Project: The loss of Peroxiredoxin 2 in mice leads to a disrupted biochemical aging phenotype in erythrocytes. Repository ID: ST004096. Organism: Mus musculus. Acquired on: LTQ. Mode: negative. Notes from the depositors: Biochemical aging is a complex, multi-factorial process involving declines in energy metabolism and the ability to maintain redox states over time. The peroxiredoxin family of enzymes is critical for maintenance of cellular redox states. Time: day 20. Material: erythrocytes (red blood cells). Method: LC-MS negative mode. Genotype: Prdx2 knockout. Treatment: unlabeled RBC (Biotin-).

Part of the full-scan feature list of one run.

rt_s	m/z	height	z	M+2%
365	735.4	3.9e3	-	-
365	377.2	3.8e3	-	-
365	675.7	3.6e3	-	-
365	580.4	3.3e3	-	-
366	352.5	1.2e4	-	-
366	803.5	1.2e4	1	-
366	801.9	9.5e3	-	-
366	476.9	5.5e3	-	-
366	435.4	5.2e3	-	-
366	652.4	4.8e3	-	-
366	360.4	4.0e3	-	-
366	238.2	3.3e3	-	-
366	484.4	3.3e3	-	-
366	349.3	2.7e3	-	-
366	167.2	1.6e4	-	-
366	443.4	7.0e3	-	-
366	692.1	5.5e3	-	-
366	703.6	5.2e3	-	-
366	414.0	4.8e3	-	-
366	477.4	4.7e3	-	-
366	606.9	4.7e3	-	-
366	508.8	4.0e3	-	-
366	608.9	3.8e3	-	-
366	457.3	3.0e3	-	-
367	901.8	1.1e4	-	-
367	413.2	8.0e3	-	-
367	721.5	6.8e3	-	-
367	929.8	6.4e3	-	-
367	431.1	5.5e3	-	-
367	749.7	5.4e3	-	-
367	424.5	5.0e3	-	-
367	780.0	4.7e3	-	-
367	609.5	4.4e3	-	-
367	711.6	4.2e3	-	-
367	638.6	1.3e4	-	-
367	650.7	1.0e4	1	-
367	688.9	7.5e3	-	-
367	680.6	7.0e3	-	-
367	460.5	6.5e3	-	-
367	371.3	6.5e3	-	-
367	120.1	1.1e4	-	-
367	656.7	6.4e3	-	-
367	654.4	6.3e3	-	-
367	696.4	5.8e3	-	-
367	910.3	5.6e3	1	-
367	690.0	5.5e3	-	-
367	341.3	5.1e3	-	-
367	391.4	4.6e3	-	-
367	226.2	4.5e3	-	-
367	385.2	4.3e3	-	-
367	916.8	4.0e3	-	-
367	361.4	3.5e3	-	-
367	308.4	3.1e3	-	-
367	204.1	3.0e3	-	-
367	376.3	2.7e3	-	-
368	720.6	9.3e3	-	-
368	363.4	8.0e3	-	-
368	411.7	7.5e3	-	-
368	680.9	7.5e3	-	-
368	349.5	4.8e3	-	-
368	240.3	4.4e3	-	-
368	597.8	3.8e3	-	-
368	390.4	3.7e3	-	-
368	611.9	3.2e3	-	-
368	387.5	2.5e3	-	-
368	659.5	1.6e4	-	-
368	763.8	1.2e4	-	-
368	849.3	1.0e4	1	-
368	691.7	8.5e3	-	-
368	314.6	7.6e3	-	-
368	805.4	6.7e3	-	-
368	265.2	6.1e3	-	-
368	890.0	4.9e3	-	-
368	263.3	4.6e3	-	-
368	777.6	4.3e3	1	-
368	246.1	3.2e3	-	-
368	785.6	3.1e3	-	-
369	381.4	1.3e4	-	-
369	399.9	9.5e3	-	-
369	250.2	6.7e3	-	-
369	856.0	6.3e3	-	-
369	314.3	4.7e3	-	-
369	733.7	4.5e3	-	-
369	734.5	4.3e3	-	-
369	653.7	4.2e3	-	-
369	537.7	3.6e3	-	-
369	374.1	1.5e4	-	-
369	398.9	1.5e4	-	-
369	610.8	8.7e3	-	-
369	883.0	6.9e3	-	-
369	302.4	5.0e3	-	-
369	679.4	4.2e3	-	-
369	378.3	3.4e3	-	-
369	373.5	1.5e4	-	-
369	298.4	1.4e4	-	-
369	395.7	6.4e3	-	-
369	431.4	6.4e3	-	-
369	397.8	5.7e3	-	-
369	413.2	5.4e3	-	-
369	389.1	5.3e3	-	-
369	370.3	4.7e3	-	-
369	732.6	3.9e3	-	-
369	433.4	3.6e3	-	-
369	687.0	2.8e3	-	-
369	260.3	2.8e3	-	-
370	506.1	8.8e3	-	-
370	310.4	7.7e3	-	-
370	870.9	6.8e3	-	-
370	821.3	6.3e3	-	-
370	371.0	5.7e3	-	-
370	553.6	4.8e3	-	-
370	328.4	4.7e3	-	-
370	432.4	4.0e3	-	-
370	724.7	3.8e3	-	-
370	498.3	3.4e3	-	-
370	402.0	2.8e3	-	-
370	664.7	9.0e3	-	-
370	901.2	7.7e3	-	-
370	276.3	7.7e3	-	-
370	358.1	6.0e3	-	-
370	338.3	5.9e3	-	-
370	478.2	5.7e3	-	-
370	441.3	5.3e3	-	-
370	408.3	5.1e3	-	-
370	529.0	5.1e3	-	-
370	414.6	5.0e3	-	-
370	563.7	3.7e3	-	-
370	292.3	3.7e3	-	-
370	321.5	3.6e3	-	-
370	795.5	3.3e3	-	-
370	493.5	3.1e3	-	-
371	526.3	1.3e4	-	-
371	328.8	1.3e4	-	-
371	473.4	1.2e4	1	-
371	709.2	8.0e3	-	-
371	438.6	5.5e3	-	-
371	272.2	5.2e3	-	-
371	627.6	5.1e3	1	-
371	929.9	4.8e3	-	-
371	379.3	3.6e3	-	-
371	304.4	3.5e3	-	-
371	677.0	3.4e3	-	-
371	247.2	3.2e3	-	-
371	526.7	1.6e4	1	-
371	329.3	1.4e4	-	-
371	773.6	7.9e3	-	-
371	592.6	7.4e3	-	-
371	606.6	6.9e3	-	-
371	461.4	6.1e3	-	-
371	383.6	6.0e3	-	-
371	481.3	5.0e3	-	-
371	651.4	4.9e3	-	-
371	291.3	4.8e3	-	-
371	607.6	4.6e3	-	-
371	413.6	4.1e3	-	-
371	372.1	7.3e3	-	-
371	382.6	7.1e3	-	-
371	160.2	6.2e3	-	-
371	903.8	6.0e3	-	-
371	598.2	4.5e3	-	-
371	659.0	4.5e3	-	-
371	443.8	4.3e3	-	-
371	794.6	4.2e3	-	-
371	611.0	4.2e3	-	-
371	622.7	4.0e3	-	-
371	642.1	3.7e3	-	-
371	376.4	3.6e3	-	-
371	547.6	2.7e3	-	-
371	823.4	2.5e3	-	-
372	824.4	8.3e3	-	-
372	506.5	8.3e3	-	-
372	691.3	6.9e3	-	-
372	856.7	6.0e3	-	-
372	706.4	5.9e3	-	-
372	520.5	5.4e3	-	-
372	610.0	5.4e3	-	-
372	619.7	5.2e3	-	-
372	668.8	4.3e3	-	-
372	275.1	4.2e3	-	-
372	865.6	4.1e3	-	-
372	289.1	3.9e3	-	-
372	654.9	3.7e3	-	-
372	472.3	2.7e3	-	-
372	390.3	2.5e3	-	-
372	722.5	1.2e4	1	-
372	649.6	8.1e3	-	-
372	690.4	7.6e3	-	-
372	480.7	7.6e3	-	-
372	326.4	6.3e3	-	-
372	618.7	6.0e3	-	-
372	780.4	5.5e3	-	-
372	709.5	5.4e3	-	-
372	479.4	5.4e3	-	-
372	234.1	5.2e3	-	-
372	380.4	4.6e3	-	-
372	694.8	4.4e3	-	-
372	302.7	4.3e3	-	-
372	640.6	3.5e3	-	-
372	697.8	3.2e3	-	-
373	144.2	9.1e3	-	-
373	505.7	7.3e3	-	-
373	866.2	7.0e3	-	-
373	386.5	6.7e3	-	-
373	775.7	4.7e3	-	-
373	772.4	4.2e3	-	-
373	678.2	3.9e3	-	-
373	370.4	3.9e3	-	-
373	919.1	3.4e3	-	-
373	688.2	3.0e3	-	-
373	307.2	2.4e3	-	-
373	904.8	2.3e3	-	-
373	843.5	1.6e3	-	-
373	415.2	1.5e4	-	-
373	682.5	3.5e3	-	-
373	402.0	3.4e3	-	-
373	439.0	2.9e3	-	-
373	899.6	1.8e3	-	-
374	901.7	1.2e4	-	-
374	415.4	8.5e3	-	-
374	638.6	5.5e3	-	-
374	868.0	5.0e3	-	-
374	433.3	4.6e3	-	-
374	374.6	3.9e3	-	-
374	556.3	2.3e3	-	-
374	389.4	2.3e3	-	-
374	871.4	6.6e3	-	-
374	480.1	4.5e3	-	-
374	884.0	4.1e3	-	-
374	669.4	4.0e3	-	-
374	842.5	3.1e3	-	-
374	779.5	2.9e3	-	-
374	676.2	2.4e3	-	-
374	845.6	1.3e4	-	-
374	885.2	8.6e3	-	-
374	371.8	5.9e3	-	-
374	811.6	4.7e3	-	-
374	412.5	4.1e3	-	-
374	890.4	3.1e3	-	-
374	494.5	2.8e3	-	-
374	451.3	2.3e3	-	-
375	148.1	1.0e4	-	-
375	399.2	7.9e3	-	-
375	464.5	7.4e3	-	-
375	667.6	6.2e3	-	-
375	437.4	5.3e3	-	-
375	816.7	4.6e3	-	-
375	401.6	3.9e3	-	-
375	840.4	3.5e3	-	-
375	894.8	3.1e3	-	-
375	798.5	1.9e3	-	-
375	552.5	1.0e4	-	-
375	662.1	7.9e3	-	-
375	588.6	7.6e3	-	-
375	416.4	7.6e3	-	-
375	354.9	7.2e3	-	-
375	324.3	6.1e3	-	-
375	441.3	5.6e3	-	-
375	365.3	5.2e3	-	-
375	740.3	5.0e3	-	-
375	394.4	5.0e3	-	-
375	427.4	4.8e3	-	-
375	521.6	4.8e3	-	-
375	694.5	4.6e3	-	-
375	268.2	4.3e3	-	-
375	236.4	4.0e3	-	-
375	644.7	3.7e3	-	-
375	338.3	3.6e3	-	-
375	387.0	3.0e3	-	-
375	304.2	2.6e3	-	-
375	738.5	2.2e3	-	-
375	629.7	1.8e3	-	-
376	506.1	9.9e3	-	-
376	105.9	8.2e3	-	-
376	555.5	7.4e3	-	-
376	808.5	6.2e3	-	-
376	375.3	6.1e3	-	-
376	442.6	5.2e3	-	-
376	863.0	4.7e3	-	-
376	583.5	4.3e3	-	-
376	930.9	4.1e3	-	-
376	657.9	3.9e3	-	-
376	379.4	3.5e3	-	-
376	909.7	3.0e3	-	-
376	750.5	2.9e3	-	-
376	421.5	2.9e3	-	-
376	684.4	2.7e3	-	-
376	289.1	2.6e3	-	-
376	455.4	2.4e3	-	-
376	691.7	2.2e3	-	-
376	429.4	1.5e4	1	-
376	152.2	1.3e4	-	-
376	636.9	8.4e3	-	-
376	731.6	8.3e3	-	-
376	858.5	6.2e3	-	-
376	396.7	5.5e3	-	-
376	736.5	5.3e3	-	-
376	204.1	5.0e3	-	-
376	439.6	5.0e3	-	-
376	309.3	4.3e3	-	-
376	678.6	4.3e3	-	-
376	505.0	4.2e3	-	-
376	478.9	3.8e3	-	-
376	472.7	3.7e3	-	-
376	663.7	3.6e3	-	-
376	652.3	3.5e3	-	-
376	705.7	3.4e3	-	-
376	611.2	3.1e3	-	-
376	850.2	2.5e3	-	-
376	628.6	2.4e3	-	-
376	630.9	2.2e3	-	-
376	715.6	2.0e3	-	-
376	339.4	1.5e4	-	-
376	425.2	1.4e4	1	-
376	554.6	1.1e4	-	-
376	258.7	8.0e3	-	-
376	343.4	4.9e3	-	-
376	323.4	4.0e3	-	-
376	371.3	3.8e3	-	-
376	815.5	3.1e3	-	-
376	262.3	2.5e3	-	-
376	589.7	2.1e3	-	-
376	930.0	2.1e3	-	-
376	335.5	1.8e3	-	-
377	398.5	7.5e3	-	-
377	584.4	4.1e3	-	-
377	458.9	2.5e3	-	-
377	390.8	2.4e3	-	-
377	221.2	3.9e3	-	-
377	350.4	2.6e3	-	-
378	337.4	2.8e3	-	-
378	385.7	2.8e3	-	-
378	382.2	1.8e3	-	-
378	288.3	1.5e3	-	-
378	443.0	2.8e3	-	-
378	308.3	1.9e3	-	-
378	507.0	1.9e3	-	-
379	356.7	8.0e3	-	-
379	482.4	2.8e3	-	-
379	474.9	2.5e3	-	-
379	533.6	2.2e3	-	-
379	388.3	2.2e3	-	-
379	535.2	1.7e3	-	-
379	452.0	1.7e3	-	-
379	546.7	1.4e3	-	-
379	617.7	1.4e3	-	-
379	372.0	5.2e3	-	-
379	272.7	4.7e3	-	-
379	326.7	3.9e3	-	-
379	460.9	3.5e3	-	-
379	376.7	3.2e3	-	-
379	443.8	2.2e3	-	-
379	294.2	2.1e3	-	-
379	525.3	2.0e3	-	-
379	499.1	1.7e3	-	-
379	483.4	1.5e3	-	-
380	469.7	2.7e3	-	-
380	612.7	1.7e3	-	-
380	551.5	1.5e3	-	-
380	783.2	1.4e3	-	-
380	119.1	1.4e4	-	-
380	329.6	5.1e3	-	-
380	118.2	5.0e3	-	-
380	387.5	3.9e3	-	-
380	501.9	3.7e3	-	-
380	477.4	3.7e3	-	-
380	575.5	3.1e3	1	-
380	110.1	2.9e3	-	-
380	524.6	2.7e3	1	-
380	844.5	2.5e3	-	-
380	445.0	2.4e3	-	-
380	448.7	2.2e3	-	-
380	596.4	1.9e3	-	-
380	539.8	1.7e3	-	-
380	527.4	1.7e3	-	-
380	324.5	4.5e3	-	-
380	370.8	3.9e3	-	-
380	323.1	2.4e3	-	-
380	342.5	2.3e3	-	-
380	389.0	2.1e3	-	-
380	479.7	2.0e3	-	-
380	444.6	2.0e3	-	-
380	362.2	1.6e3	-	-
380	508.8	1.5e3	-	-
380	632.6	1.5e3	-	-
381	330.6	8.3e3	-	-
381	484.5	6.2e3	1	-
381	378.7	5.3e3	-	-
381	258.4	4.9e3	-	-
381	356.0	2.5e3	-	-
381	420.5	2.2e3	-	-
381	431.9	1.9e3	-	-
381	568.4	1.7e3	-	-
381	574.0	1.4e3	-	-
381	597.7	1.4e3	-	-
381	104.2	1.6e4	-	-
381	260.1	6.1e3	-	-
381	191.2	5.8e3	-	-
381	273.1	4.9e3	-	-
381	216.3	3.4e3	-	-
381	456.6	2.7e3	-	-
